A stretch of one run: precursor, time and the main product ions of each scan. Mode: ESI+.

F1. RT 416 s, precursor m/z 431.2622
89.059 (79)
133.086 (43)
152.060 (26)
161.063 (24)
174.074 (61)
196.085 (66)
218.099 (24)
227.200 (1000)
228.203 (184)
229.207 (22)
233.070 (42)
428.252 (35)
428.752 (47)
431.262 (406)

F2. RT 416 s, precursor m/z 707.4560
707.456 (1000)
707.812 (16)
707.904 (11)

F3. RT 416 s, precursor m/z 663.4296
463.252 (5)
663.431 (1000)

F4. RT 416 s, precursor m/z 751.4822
751.482 (1000)

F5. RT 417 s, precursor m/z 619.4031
419.225 (8)
619.404 (1000)

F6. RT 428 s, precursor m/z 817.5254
133.086 (84)
200.950 (48)
216.921 (62)
226.949 (76)
227.201 (76)
325.274 (47)
751.483 (46)
814.481 (65)
815.498 (89)
817.531 (1000)

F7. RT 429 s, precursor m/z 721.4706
200.953 (41)
307.261 (80)
308.263 (50)
719.429 (107)
719.489 (115)
719.735 (41)
721.471 (1000)

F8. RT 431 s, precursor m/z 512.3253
128.953 (87)
227.200 (57)
287.064 (94)
349.023 (60)
431.245 (56)
512.326 (1000)

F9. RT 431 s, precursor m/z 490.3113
128.953 (46)
265.082 (96)
333.189 (55)
487.328 (108)
487.357 (159)
488.327 (71)
488.362 (96)
490.311 (1000)

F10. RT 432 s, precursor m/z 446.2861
443.298 (40)
443.333 (55)
444.295 (71)
446.285 (1000)

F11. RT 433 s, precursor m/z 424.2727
90.977 (130)
324.324 (226)
421.265 (104)
424.271 (1000)

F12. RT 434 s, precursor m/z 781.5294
241.216 (21)
276.230 (204)
277.227 (53)
307.260 (26)
738.104 (34)
738.443 (30)
738.766 (57)
739.110 (32)
778.442 (19)
779.952 (20)
781.530 (1000)

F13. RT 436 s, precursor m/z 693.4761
158.962 (12)
216.923 (22)
226.950 (34)
288.916 (11)
307.263 (30)
437.191 (29)
650.386 (17)
650.722 (12)
656.915 (14)
691.408 (14)
693.475 (1000)

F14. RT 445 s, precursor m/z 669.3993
133.086 (39)
200.951 (54)
258.908 (40)
307.266 (76)
625.374 (44)
625.706 (106)
626.045 (65)
666.357 (38)
667.372 (41)
669.395 (1000)

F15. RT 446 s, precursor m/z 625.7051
289.946 (22)
331.956 (34)
393.971 (69)
415.974 (47)
416.970 (21)
455.988 (52)
475.992 (51)
477.990 (86)
478.988 (41)
540.006 (154)
541.008 (82)
558.013 (50)
622.029 (1000)
623.032 (869)
624.031 (193)
625.703 (260)

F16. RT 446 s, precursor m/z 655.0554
133.087 (38)
307.263 (82)
610.695 (95)
611.030 (126)
611.365 (76)
624.374 (32)
638.135 (28)
655.055 (1000)

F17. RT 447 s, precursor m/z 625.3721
331.953 (21)
393.969 (24)
455.987 (22)
475.994 (28)
477.990 (38)
540.007 (117)
541.007 (27)
558.016 (41)
622.028 (1000)
623.031 (259)
625.370 (115)

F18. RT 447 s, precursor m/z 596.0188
89.058 (24)
95.086 (37)
200.954 (49)
216.923 (27)
307.261 (70)
308.271 (25)
537.296 (26)
551.987 (37)
552.325 (23)
569.321 (26)
592.857 (37)
593.363 (40)
594.015 (32)
594.355 (21)
596.019 (1000)

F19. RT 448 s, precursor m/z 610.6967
89.059 (15)
95.084 (16)
200.953 (91)
206.893 (13)
216.924 (26)
226.952 (18)
307.266 (54)
308.266 (14)
336.930 (13)
566.623 (15)
566.667 (26)
566.814 (13)
567.016 (32)
569.313 (28)
577.359 (21)
580.350 (22)
580.852 (19)
607.381 (47)
607.887 (16)
608.383 (22)
610.695 (1000)

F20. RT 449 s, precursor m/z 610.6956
81.069 (24)
89.061 (34)
200.951 (70)
307.263 (53)
329.245 (22)
336.924 (21)
563.304 (23)
566.665 (107)
567.004 (102)
567.345 (31)
567.663 (28)
610.694 (1000)

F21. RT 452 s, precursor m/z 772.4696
133.085 (14)
158.966 (11)
177.115 (5)
200.953 (7)
226.952 (10)
227.198 (6)
307.264 (54)
308.270 (10)
706.430 (38)
706.930 (17)
707.943 (5)
768.794 (7)
769.466 (9)
769.973 (6)
772.469 (1000)

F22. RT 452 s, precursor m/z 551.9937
158.964 (146)
216.923 (151)
227.203 (208)
284.998 (155)
519.326 (173)
551.993 (1000)

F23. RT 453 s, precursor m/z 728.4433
89.058 (6)
133.086 (19)
263.236 (5)
307.262 (27)
308.263 (7)
588.317 (5)
662.405 (20)
662.905 (13)
663.414 (7)
692.413 (8)
709.753 (6)
724.762 (6)
725.421 (5)
728.442 (1000)

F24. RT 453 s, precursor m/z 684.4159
89.061 (6)
133.086 (22)
216.923 (12)
226.954 (12)
227.195 (6)
294.882 (6)
307.263 (49)
308.267 (14)
507.271 (11)
508.272 (6)
618.380 (11)
648.397 (9)
648.884 (6)
665.395 (8)
681.405 (7)
681.909 (8)
684.415 (1000)

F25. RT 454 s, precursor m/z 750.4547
121.102 (9)
216.921 (15)
218.920 (12)
226.947 (20)
307.263 (22)
507.269 (12)
508.271 (11)
684.419 (63)
684.917 (65)
685.408 (13)
710.084 (9)
724.113 (9)
724.761 (11)
747.482 (15)
748.450 (10)
750.455 (1000)

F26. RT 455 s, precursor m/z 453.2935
104.078 (19)
289.159 (20)
453.294 (1000)

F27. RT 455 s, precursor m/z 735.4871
97.066 (5)
200.952 (9)
255.228 (5)
305.249 (19)
306.262 (5)
507.273 (13)
706.428 (12)
706.923 (16)
709.753 (5)
735.487 (1000)

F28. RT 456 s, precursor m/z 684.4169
133.087 (20)
158.963 (41)
216.921 (38)
226.947 (30)
227.200 (31)
255.230 (246)
256.235 (37)
307.261 (54)
344.865 (22)
618.375 (20)
618.880 (36)
661.724 (19)
684.416 (1000)

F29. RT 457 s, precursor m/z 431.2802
90.977 (39)
158.965 (119)
311.297 (46)
431.280 (1000)

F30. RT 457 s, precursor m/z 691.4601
177.111 (43)
216.921 (53)
226.951 (100)
305.244 (51)
662.415 (51)
662.909 (47)
689.431 (96)
691.463 (1000)

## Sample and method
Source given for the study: Marine Sediment
Acquired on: impact
Method: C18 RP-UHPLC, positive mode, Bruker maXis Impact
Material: marine reef sediment
Extract: 50% methanol
Project: SEED Sediment Samples Dec 2018
Tags: Marine Sediment, Reef, Soil
